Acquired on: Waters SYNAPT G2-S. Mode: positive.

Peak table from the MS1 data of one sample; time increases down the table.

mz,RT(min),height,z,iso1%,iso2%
184.8843,0.30,9.5e2,-,-,-
411.7547,0.57,5.4e2,-,-,-
407.7868,0.57,2.9e2,-,-,-
103.0389,0.77,1.5e3,-,-,-
235.1656,0.77,5.7e2,-,-,-
169.0350,0.90,1.1e3,-,-,-
124.0392,0.90,7.3e2,-,-,-
148.9326,0.98,1.0e3,-,-,-
197.0045,0.98,9.2e2,-,-,-
133.9286,0.98,9.1e2,-,-,-
220.9973,0.98,8.5e2,-,-,-
308.0890,1.04,1.6e3,-,-,-
295.0651,1.04,1.6e3,-,-,-
154.0246,1.04,1.3e3,-,-,-
115.9560,1.04,9.7e2,-,-,-
265.0241,1.04,9.5e2,-,-,-
135.0035,1.04,8.6e2,-,-,-
195.0026,1.04,8.0e2,-,-,-
154.0376,1.04,7.4e2,-,-,-
409.0834,1.04,6.5e2,-,-,-
215.9718,1.04,6.3e2,-,-,-
179.0493,1.04,5.1e2,-,-,-
257.0774,1.04,5.0e2,-,-,-
177.0335,1.04,3.7e2,-,-,-
157.9651,1.04,3.5e2,-,-,-
163.9685,1.04,2.9e2,-,-,-
153.9108,1.04,2.7e2,-,-,-
667.0693,1.04,2.6e2,-,-,-
215.1016,1.10,1.4e3,-,-,-
190.9877,1.10,1.4e3,-,-,-
148.0442,1.10,1.2e3,-,-,-
184.9766,1.10,1.0e3,-,-,-
100.9913,1.10,1.0e3,-,-,-
236.9933,1.10,8.3e2,-,-,-
269.5653,1.10,8.2e2,-,-,-
193.9312,1.10,7.7e2,-,-,-
138.9709,1.10,6.9e2,-,-,-
242.5624,1.10,5.8e2,-,-,-
239.9386,1.10,5.7e2,-,-,-
174.0138,1.10,4.2e2,-,-,-
170.9968,1.10,2.5e2,-,-,-
239.9810,1.18,1.5e3,-,-,-
373.0543,1.18,1.4e3,-,-,-
275.5665,1.18,1.3e3,-,-,-
333.0855,1.18,1.2e3,-,-,-
298.9940,1.18,1.1e3,-,-,-
297.9880,1.18,9.1e2,-,-,-
538.1249,1.18,7.6e2,-,-,-
231.0436,1.18,6.7e2,-,-,-
133.0501,1.18,6.0e2,-,-,-
237.9675,1.18,5.3e2,-,-,-
251.9835,1.18,5.0e2,-,-,-
126.9476,1.18,4.6e2,-,-,-
135.0160,1.18,3.8e2,-,-,-
263.0083,1.18,3.6e2,-,-,-
140.0012,1.18,2.3e2,-,-,-
238.0932,1.24,1.6e3,-,-,-
326.0560,1.24,9.8e2,-,-,-
298.5690,1.24,8.4e2,-,-,-
207.9807,1.24,6.4e2,-,-,-
167.9746,1.24,5.5e2,-,-,-
402.0340,1.24,5.1e2,-,-,-
193.9766,1.24,2.6e2,-,-,-
326.0490,1.32,6.5e2,-,-,-
176.0310,1.32,4.4e2,-,-,-
161.9608,1.38,1.6e3,-,-,-
245.0508,1.38,1.6e3,-,-,-
149.0189,1.38,1.6e3,-,-,-
113.9766,1.38,1.4e3,-,-,-
143.9507,1.38,1.2e3,-,-,-
203.9704,1.38,1.2e3,-,-,-
143.0017,1.38,9.6e2,-,-,-
124.9915,1.38,9.2e2,-,-,-
154.9670,1.38,6.8e2,-,-,-
211.9438,1.38,5.7e2,-,-,-
155.9729,1.38,5.2e2,-,-,-
159.9459,1.38,4.5e2,-,-,-
220.0014,1.38,3.3e2,-,-,-
140.9886,1.38,2.7e2,-,-,-
127.9791,1.38,2.6e2,-,-,-
130.0077,1.38,2.2e2,-,-,-
154.0500,1.45,1.2e3,-,-,-
131.9507,1.45,1.1e3,-,-,-
162.1492,1.45,1.0e3,-,-,-
253.9530,1.45,9.8e2,-,-,-
129.9708,1.45,9.4e2,-,-,-
235.9427,1.45,8.2e2,-,-,-
100.9322,1.45,3.8e2,-,-,-
284.1024,1.45,2.4e2,-,-,-
232.9435,1.45,2.3e2,-,-,-
173.0467,1.45,1.4e2,-,-,-
411.0790,1.51,1.6e3,-,-,-
208.9750,1.51,1.4e3,-,-,-
353.0394,1.51,1.4e3,-,-,-
303.0873,1.51,1.4e3,-,-,-
120.0195,1.51,1.3e3,-,-,-
193.0031,1.51,1.1e3,-,-,-
267.9872,1.51,8.2e2,-,-,-
253.9727,1.51,7.6e2,-,-,-
192.9800,1.51,7.6e2,-,-,-
